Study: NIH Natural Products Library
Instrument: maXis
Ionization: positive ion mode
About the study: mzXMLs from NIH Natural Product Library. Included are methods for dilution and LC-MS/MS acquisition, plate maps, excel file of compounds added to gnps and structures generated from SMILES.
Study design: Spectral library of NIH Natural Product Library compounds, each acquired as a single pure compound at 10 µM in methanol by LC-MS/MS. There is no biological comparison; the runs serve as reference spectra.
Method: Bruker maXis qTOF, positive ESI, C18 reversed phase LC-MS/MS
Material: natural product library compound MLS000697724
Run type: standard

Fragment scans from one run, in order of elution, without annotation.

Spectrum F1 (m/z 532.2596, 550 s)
105.000[41]
112.958[15]
115.021[34]
123.116[19]
140.137[15]
141.157[27]
143.016[100]
143.100[7]
144.023[17]
158.965[24]
161.023[22]
226.954[35]
284.128[25]
314.879[10]
321.108[2]
332.117[6]
334.810[10]
344.062[14]
451.291[22]
484.263[15]
487.329[14]
529.344[21]
529.422[14]
530.429[18]

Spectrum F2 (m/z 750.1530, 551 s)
489.180[3]
631.431[3]
653.321[4]
693.348[19]
694.354[8]
695.344[11]
696.352[5]
709.379[100]
710.382[43]
711.379[49]
712.381[16]
713.383[2]

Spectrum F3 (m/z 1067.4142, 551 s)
226.951[5]
243.948[5]
287.077[5]
295.090[6]
303.013[6]
313.181[6]
314.187[5]
348.899[5]
352.885[6]
375.901[5]
403.138[8]
420.847[5]
425.482[5]
428.809[7]
430.922[5]
449.242[5]
452.826[6]
456.825[6]
493.384[4]
506.494[7]
537.336[6]
537.391[18]
538.406[7]
551.383[8]
551.415[11]
552.402[10]
553.366[100]
554.374[24]
555.366[27]
555.592[5]
556.367[18]
557.846[5]
665.798[5]
728.796[5]
971.612[4]
986.764[5]

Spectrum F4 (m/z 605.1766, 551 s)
96.924[7]
133.103[7]
158.965[6]
165.161[6]
172.926[4]
184.890[7]
225.895[8]
226.953[12]
253.914[7]
264.831[6]
265.982[8]
282.272[6]
331.088[5]
355.762[5]
378.220[6]
403.238[6]
419.236[5]
423.935[5]
445.281[6]
464.865[5]
519.766[6]
533.742[4]
535.446[6]
537.392[100]
538.400[36]
539.298[4]
539.395[21]
540.384[6]
540.853[5]
541.385[6]
542.084[5]
564.281[6]
587.144[5]
601.452[4]
603.410[4]
605.177[6]

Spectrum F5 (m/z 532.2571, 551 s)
105.000[26]
115.024[43]
122.922[25]
133.038[25]
143.017[100]
144.025[30]
145.008[27]
146.022[7]
161.030[36]
244.891[19]
264.876[13]
273.322[20]
274.139[28]
313.210[29]
316.304[11]
329.214[18]
359.152[19]
408.780[19]
488.335[15]
530.323[20]
530.372[27]
530.452[8]

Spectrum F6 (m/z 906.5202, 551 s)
135.002[23]
158.961[45]
159.001[31]
160.047[25]
222.166[18]
223.780[17]
226.950[100]
227.951[25]
231.064[21]
242.925[26]
252.872[17]
259.244[34]
294.939[36]
308.893[23]
322.207[27]
352.889[19]
362.927[42]
363.924[18]
387.093[18]
391.188[27]
402.750[21]
430.910[26]
498.908[21]
507.130[26]
537.370[24]
538.398[34]
539.377[19]
638.863[18]
712.878[25]
774.578[19]
791.542[21]
814.774[17]
838.838[18]
894.713[22]
903.563[18]
903.605[18]

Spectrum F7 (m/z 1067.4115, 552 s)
153.804[5]
216.911[5]
241.260[5]
242.929[7]
253.971[6]
271.899[5]
306.885[5]
310.350[8]
320.886[5]
353.359[6]
369.710[6]
400.067[5]
446.891[11]
454.203[6]
459.837[6]
465.024[6]
467.801[6]
497.179[5]
500.228[5]
522.529[7]
534.309[6]
537.394[22]
538.390[13]
549.024[5]
551.403[10]
552.406[8]
552.995[5]
553.367[100]
554.241[5]
554.371[52]
555.360[22]
557.384[7]
623.219[6]
704.812[7]
770.854[6]
907.815[5]

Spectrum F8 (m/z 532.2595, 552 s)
103.023[8]
105.004[50]
115.019[41]
116.022[28]
134.028[36]
141.149[45]
143.017[100]
144.020[39]
144.190[16]
144.879[12]
156.823[5]
159.004[36]
161.026[70]
162.034[43]
184.893[30]
185.136[22]
203.105[27]
226.949[40]
287.198[24]
307.174[30]
316.784[41]
318.772[44]
329.253[36]
342.258[22]
406.794[35]
445.306[33]
447.488[40]
466.317[29]
481.450[33]
497.317[41]
529.393[45]
530.419[43]

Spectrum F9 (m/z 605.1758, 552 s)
196.105[9]
226.950[8]
228.132[6]
242.929[6]
243.091[4]
250.894[4]
258.140[8]
266.004[3]
293.012[4]
321.132[5]
332.803[5]
369.193[5]
371.450[7]
380.670[7]
404.141[5]
417.018[5]
448.832[5]
471.354[4]
483.413[7]
532.406[8]
533.403[6]
536.906[6]
537.073[4]
537.390[100]
538.399[34]
538.454[6]
539.401[25]
539.612[4]
540.404[10]
542.659[5]
544.250[4]
552.397[7]
566.405[4]
601.974[10]
602.362[9]
603.409[5]

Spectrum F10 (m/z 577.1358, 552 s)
108.910[22]
134.145[33]
150.056[22]
158.958[23]
162.955[22]
168.934[22]
180.936[20]
194.961[26]
196.942[23]
208.936[18]
216.899[25]
222.938[16]
224.954[17]
230.105[22]
240.959[100]
242.954[66]
243.963[19]
250.866[26]
260.888[22]
262.878[33]
289.097[23]
308.893[28]
319.195[29]
326.954[23]
371.151[20]
409.143[49]
410.141[19]
410.169[21]
411.163[26]
418.853[20]
492.345[19]
540.852[26]
558.306[23]
574.391[19]
575.321[19]
575.406[27]

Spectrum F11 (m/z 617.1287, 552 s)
118.926[18]
149.060[22]
152.966[23]
153.019[18]
153.881[18]
158.963[18]
162.934[32]
168.938[18]
170.935[18]
178.949[19]
180.939[26]
186.955[18]
194.927[17]
195.929[23]
208.977[35]
218.983[21]
220.984[21]
231.001[22]
233.011[44]
240.960[100]
241.961[29]
242.962[38]
257.012[21]
289.068[18]
319.262[22]
329.112[24]
331.129[18]
403.131[29]
403.182[18]
405.152[23]
409.138[38]
569.302[24]
571.994[22]
577.333[43]
578.327[19]
579.326[24]

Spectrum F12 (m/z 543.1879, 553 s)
98.972[35]
126.987[38]
160.938[40]
162.934[39]
163.932[29]
171.977[37]
180.945[53]
181.046[37]
182.939[33]
184.009[27]
195.921[34]
196.922[33]
216.985[35]
222.943[33]
222.980[34]
224.829[50]
230.994[38]
234.953[28]
247.010[29]
252.884[34]
252.954[37]
292.876[35]
312.295[27]
325.078[27]
329.104[61]
330.110[29]
331.100[28]
331.129[47]
356.242[27]
389.171[40]
437.135[36]
509.154[33]
511.356[36]
518.723[31]
540.394[100]
541.399[54]

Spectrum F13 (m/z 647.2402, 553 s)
123.006[53]
133.096[77]
138.003[65]
158.967[64]
162.938[82]
226.958[35]
237.062[47]
240.900[62]
242.963[52]
254.130[50]
287.195[56]
291.104[65]
291.131[53]
292.113[67]
306.892[100]
307.907[59]
347.170[56]
347.202[35]
350.872[55]
385.215[41]
391.298[67]
392.302[61]
403.126[62]
403.262[58]
441.266[50]
442.287[61]
449.170[50]
479.243[45]
491.467[44]
535.307[50]
537.372[42]
542.330[55]
569.322[38]
593.411[39]
641.340[49]
645.465[58]

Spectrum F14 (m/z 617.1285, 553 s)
109.101[30]
126.897[31]
145.971[28]
154.030[27]
162.933[93]
168.940[30]
171.026[27]
180.948[54]
192.902[35]
197.922[30]
202.967[30]
208.985[31]
216.981[72]
220.974[40]
222.950[30]
229.062[34]
234.991[29]
240.955[100]
241.140[31]
242.961[83]
245.018[27]
252.967[29]
277.149[33]
287.059[37]
317.200[28]
329.106[58]
330.118[45]
410.144[29]
411.116[28]
566.368[30]
577.327[84]
577.342[30]
578.335[33]
579.308[30]
579.348[34]
586.667[31]

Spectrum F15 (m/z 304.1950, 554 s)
116.935[53]
130.994[24]
144.941[45]
145.966[26]
146.927[27]
158.974[22]
162.935[45]
162.958[23]
180.941[17]
190.961[19]
191.864[22]
196.080[33]
212.235[100]
216.946[35]
220.975[19]
222.991[19]
290.191[17]

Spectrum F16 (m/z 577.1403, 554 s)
166.928[23]
168.943[55]
170.948[12]
173.198[24]
177.128[36]
199.087[55]
222.956[56]
224.951[27]
240.956[82]
240.991[11]
241.963[32]
242.954[59]
243.852[11]
267.288[42]
319.145[21]
334.370[5]
371.162[36]
376.813[25]
393.005[28]
408.897[51]
409.151[71]
410.025[39]
411.149[9]
425.293[44]
449.263[19]
482.787[30]
495.123[29]
507.054[17]
557.648[100]
575.389[51]
575.603[33]

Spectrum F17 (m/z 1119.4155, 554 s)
95.021[8]
172.110[9]
226.953[9]
244.928[9]
265.966[8]
269.944[7]
286.033[10]
320.146[9]
324.863[9]
368.873[9]
386.701[8]
419.106[10]
420.880[9]
442.870[7]
465.187[7]
468.960[8]
472.117[11]
473.111[7]
476.081[13]
507.139[8]
510.812[10]
521.156[8]
537.221[9]
537.392[100]
538.395[51]
539.340[8]
539.394[12]
539.405[24]
540.853[8]
585.395[7]
603.338[7]
603.568[9]
607.280[9]
607.447[7]
622.659[9]
716.794[9]

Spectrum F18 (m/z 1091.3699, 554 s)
158.965[11]
170.932[15]
188.942[14]
220.000[12]
226.947[9]
240.961[44]
242.958[19]
243.858[8]
264.902[9]
304.922[10]
308.877[17]
345.051[9]
383.008[8]
408.985[10]
409.146[29]
411.132[15]
411.163[13]
412.142[10]
413.967[9]
435.869[8]
473.778[8]
520.161[12]
537.360[12]
539.396[10]
546.826[11]
568.772[12]
575.766[10]
576.125[10]
577.331[100]
578.336[56]
579.331[80]
579.847[9]
580.343[16]
581.327[15]
746.803[9]
764.727[14]

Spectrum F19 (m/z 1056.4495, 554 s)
537.394[100]
538.398[79]
539.395[33]
540.398[12]

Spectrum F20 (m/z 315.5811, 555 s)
102.916[19]
110.926[35]
126.953[30]
134.939[100]
154.940[34]
158.182[32]
160.995[26]
162.933[32]
162.974[18]
180.952[31]
198.981[29]
208.977[36]
219.098[39]
219.183[6]
222.894[51]
227.950[25]
274.083[43]

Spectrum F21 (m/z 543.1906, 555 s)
106.118[38]
135.006[32]
144.939[35]
162.939[34]
163.930[31]
164.929[30]
164.946[32]
169.038[36]
178.931[34]
180.936[30]
182.947[40]
185.077[28]
215.837[29]
216.982[29]
231.961[28]
234.961[64]
252.968[32]
259.014[31]
279.051[34]
288.063[33]
315.088[30]
329.105[100]
331.063[40]
331.112[46]
361.333[50]
400.139[43]
403.939[28]
423.142[28]
439.120[28]
450.885[30]
491.186[50]
539.390[34]
540.397[67]
540.470[37]
541.399[43]
541.426[33]

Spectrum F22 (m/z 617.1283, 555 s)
119.922[34]
130.123[34]
136.940[37]
159.936[34]
160.930[35]
162.938[35]
162.963[34]
168.950[34]
180.945[53]
188.934[37]
195.064[42]
202.971[38]
204.982[76]
216.979[37]
219.000[50]
222.948[34]
230.993[47]
232.963[35]
240.001[36]
241.960[34]
242.950[47]
256.997[34]
259.050[37]
260.037[37]
272.031[37]
291.067[39]
295.820[44]
313.196[33]
329.114[100]
330.122[35]
350.113[37]
403.153[34]
409.155[66]
412.123[33]
419.151[33]
579.334[86]

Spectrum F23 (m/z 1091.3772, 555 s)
168.938[11]
222.953[10]
226.956[9]
240.959[21]
242.957[32]
243.958[9]
262.882[11]
304.974[10]
306.889[11]
320.883[9]
333.181[11]
352.871[10]
365.811[11]
367.163[9]
408.918[12]
409.152[41]
410.152[32]
411.143[18]
419.355[8]
437.880[10]
449.677[8]
502.788[9]
537.387[8]
538.417[9]
539.406[9]
573.782[9]
577.333[100]
577.408[9]
578.336[31]
579.333[54]
580.331[38]
580.787[10]
581.330[9]
753.368[8]
881.553[10]
1088.813[10]

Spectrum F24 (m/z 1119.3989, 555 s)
158.971[17]
175.946[13]
226.948[16]
243.936[14]
288.029[10]
294.736[11]
322.854[10]
401.933[12]
403.223[11]
405.304[17]
425.130[10]
427.172[12]
442.875[10]
447.890[8]
458.793[13]
471.092[10]
473.103[11]
474.103[13]
475.101[10]
521.725[10]
537.395[100]
538.397[49]
539.402[11]
540.398[24]
582.837[10]
601.424[13]
603.559[13]
607.291[11]
608.326[11]
624.822[11]
668.128[16]
811.036[9]
831.288[10]
940.909[13]
951.009[9]
1004.595[9]

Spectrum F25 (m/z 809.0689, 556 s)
158.960[100]
180.139[35]
200.954[31]
216.979[9]
217.994[35]
221.920[42]
222.917[31]
226.950[81]
236.949[25]
266.938[39]
273.227[25]
296.875[28]
298.874[36]
308.320[42]
330.119[30]
348.005[17]
353.686[45]
357.018[35]
371.175[33]
396.291[21]
400.809[32]
403.159[36]
421.743[24]
474.801[19]
515.443[27]
532.694[4]
537.377[28]
538.422[31]
538.514[26]
585.826[29]
619.391[45]
734.224[4]
772.531[42]
780.445[23]
791.471[23]
806.542[12]

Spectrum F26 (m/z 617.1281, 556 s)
110.123[18]
113.993[17]
134.937[14]
146.937[16]
153.021[17]
160.957[17]
162.937[23]
163.007[15]
163.933[18]
164.936[15]
168.950[25]
179.219[17]
180.953[42]
183.036[15]
202.967[15]
217.985[19]
220.974[29]
220.996[15]
221.088[29]
222.944[15]
222.972[23]
233.002[35]
240.961[100]
241.961[15]
242.960[53]
245.010[15]
250.964[15]
259.024[36]
273.048[15]
303.069[15]
329.111[19]
404.138[17]
409.146[16]
423.158[16]
532.811[19]
572.305[18]

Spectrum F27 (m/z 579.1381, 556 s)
122.936[42]
124.925[32]
135.027[30]
158.959[11]
168.929[27]
178.926[37]
183.885[27]
186.947[27]
205.003[25]
220.884[26]
222.950[37]
240.960[100]
241.963[39]
242.921[30]
242.964[31]
243.293[8]
246.876[41]
321.318[34]
379.209[17]
409.144[61]
410.134[34]
411.131[73]
413.660[17]
545.608[4]
575.418[20]
576.370[28]
576.459[20]
577.335[23]

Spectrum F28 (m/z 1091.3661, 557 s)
222.950[12]
226.947[12]
228.130[10]
240.961[42]
242.958[11]
371.163[10]
372.994[11]
374.383[10]
382.791[10]
391.952[9]
408.918[16]
409.148[41]
410.146[15]
410.178[13]
410.787[10]
410.844[10]
411.146[55]
416.673[14]
424.994[12]
439.134[11]
461.243[10]
474.307[16]
479.100[9]
488.428[10]
527.642[13]
534.628[13]
537.409[13]
538.396[12]
573.558[14]
577.336[100]
578.330[17]
579.335[65]
580.169[18]
582.659[9]
664.742[13]
953.392[12]

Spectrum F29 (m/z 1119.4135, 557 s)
135.004[20]
158.959[14]
168.061[12]
172.116[18]
173.117[15]
216.914[13]
226.951[29]
232.983[17]
243.952[12]
259.912[21]
279.078[12]
301.208[20]
318.190[20]
318.869[16]
322.854[16]
323.259[17]
388.658[16]
442.854[12]
463.794[12]
470.233[14]
471.109[16]
474.102[13]
475.114[12]
502.690[19]
537.391[100]
538.392[79]
538.533[19]
539.391[23]
540.385[21]
542.169[15]
579.742[12]
605.110[15]
664.711[12]
812.601[16]
851.731[16]
915.443[15]

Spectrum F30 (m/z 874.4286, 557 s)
158.963[35]
197.974[30]
226.957[44]
236.989[32]
254.057[4]
261.976[34]
264.922[36]
344.871[31]
362.923[25]
369.206[33]
404.847[29]
418.846[34]
534.395[4]
536.839[28]
537.092[15]
537.390[100]
537.444[70]
538.365[27]
538.379[23]
538.398[29]
539.368[30]
539.382[23]
540.729[9]
541.002[24]
542.484[17]
573.219[15]
656.710[34]
671.012[24]
700.225[30]
758.719[22]

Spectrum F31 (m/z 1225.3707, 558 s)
136.005[17]
158.964[17]
177.009[13]
230.876[15]
240.960[18]
242.949[19]
248.869[12]
268.970[17]
285.696[11]
306.903[18]
395.859[20]
401.243[18]
409.148[17]
410.149[15]
412.131[12]
413.183[14]
423.825[12]
434.836[18]
447.995[18]
464.261[12]
478.886[12]
537.388[21]
577.328[95]
578.334[71]
579.331[100]
580.324[11]
581.333[13]
582.341[13]
619.356[16]
687.026[14]
709.373[14]
709.455[19]
711.364[19]
712.396[21]
863.820[14]
889.512[20]

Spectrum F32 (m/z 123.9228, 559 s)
106.065[100]
107.078[40]
121.091[68]

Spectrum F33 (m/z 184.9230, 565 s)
96.115[31]
97.965[30]
97.993[24]
98.960[71]
100.953[25]
101.949[27]
113.963[28]
114.955[23]
115.964[37]
116.935[24]
116.950[33]
116.974[100]
118.964[48]
120.944[23]
126.961[30]
128.959[57]
131.957[30]
132.947[27]
155.058[35]
158.961[33]
159.959[27]
169.073[33]
171.093[22]

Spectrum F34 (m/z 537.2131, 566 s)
97.991[66]
110.890[69]
122.094[70]
158.931[100]
197.254[57]
214.884[57]
214.914[69]
216.990[77]
217.104[72]
219.861[59]
233.937[49]
248.821[66]
270.873[64]
276.817[72]
280.205[59]
291.280[87]
321.938[69]
325.907[56]
340.283[69]
347.807[61]
354.307[62]
367.845[93]
376.766[61]
385.168[49]
386.478[87]
397.376[61]
416.733[74]
416.997[70]
443.125[90]
458.693[93]
463.056[74]
474.327[56]
514.755[80]
529.732[72]
530.094[61]
534.129[49]

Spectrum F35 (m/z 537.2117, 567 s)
138.108[21]
158.926[33]
178.979[55]
194.944[25]
201.012[67]
211.936[40]
214.916[100]
222.911[64]
232.928[23]
239.926[53]
250.872[52]
268.806[69]
303.928[27]
304.747[71]
319.831[55]
330.960[45]
338.853[47]
342.037[57]
362.327[49]
380.969[65]
399.286[71]
405.839[55]
428.879[61]
429.349[41]
432.803[57]
435.196[71]
439.816[80]
452.770[61]
456.488[51]
482.913[51]
487.908[35]
507.183[64]
508.241[64]
524.686[59]
527.750[55]
532.001[33]

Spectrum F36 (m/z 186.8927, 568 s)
97.987[41]
98.960[38]
100.934[40]
100.962[100]
101.949[33]
102.952[34]
104.948[47]
115.964[25]
116.972[89]
117.962[30]
118.967[39]
120.961[40]
126.966[33]
128.940[45]
129.969[38]
137.973[35]
142.078[35]
148.919[47]
150.952[40]
160.911[51]
169.075[43]
172.112[39]

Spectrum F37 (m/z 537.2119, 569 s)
101.951[55]
134.990[49]
143.999[59]
152.897[49]
159.994[67]
199.843[56]
204.925[55]
250.916[52]
254.939[60]
266.904[46]
280.829[59]
300.303[52]
303.276[59]
320.166[61]
322.321[87]
334.846[72]
338.315[59]
340.350[49]
346.342[48]
371.801[60]
376.789[61]
393.288[66]
403.785[68]
405.290[59]
423.198[68]
424.406[47]
425.847[64]
430.277[53]
441.141[54]
443.154[57]
450.183[100]
454.865[60]
468.933[94]
475.286[48]
486.085[61]
522.191[48]

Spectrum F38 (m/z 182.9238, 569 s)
97.971[52]
98.961[45]
100.956[49]
101.948[42]
112.082[44]
112.109[35]
113.967[39]
116.970[34]
117.979[11]
118.943[36]
126.964[100]
127.971[45]
128.959[67]
141.957[54]
148.970[56]

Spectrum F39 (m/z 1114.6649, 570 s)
114.095[11]
119.093[11]
123.946[13]
134.069[11]
148.975[14]
160.929[8]
176.022[3]
178.019[13]
181.086[13]
183.909[9]
194.035[100]
194.206[5]
195.150[4]
196.029[39]
200.136[10]
202.021[10]
204.018[7]
206.021[8]
629.190[8]
748.523[11]
774.567[13]
806.800[11]
831.556[4]
851.648[7]
912.499[8]
922.011[8]
922.827[8]
930.503[10]
960.076[3]
960.619[5]
978.429[13]
979.176[9]
985.526[10]
1011.759[6]

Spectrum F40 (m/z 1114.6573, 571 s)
126.955[6]
139.979[11]
148.973[11]
163.037[9]
174.963[8]
176.019[9]
176.988[9]
188.226[10]
191.996[12]
192.023[7]
194.034[100]
194.164[8]
194.822[4]
195.034[30]
195.175[3]
196.032[51]
196.992[3]
197.037[8]
202.010[7]
203.024[8]
204.031[9]
204.041[12]
447.822[10]
654.686[7]
854.561[6]
931.517[9]
983.616[5]
985.877[9]
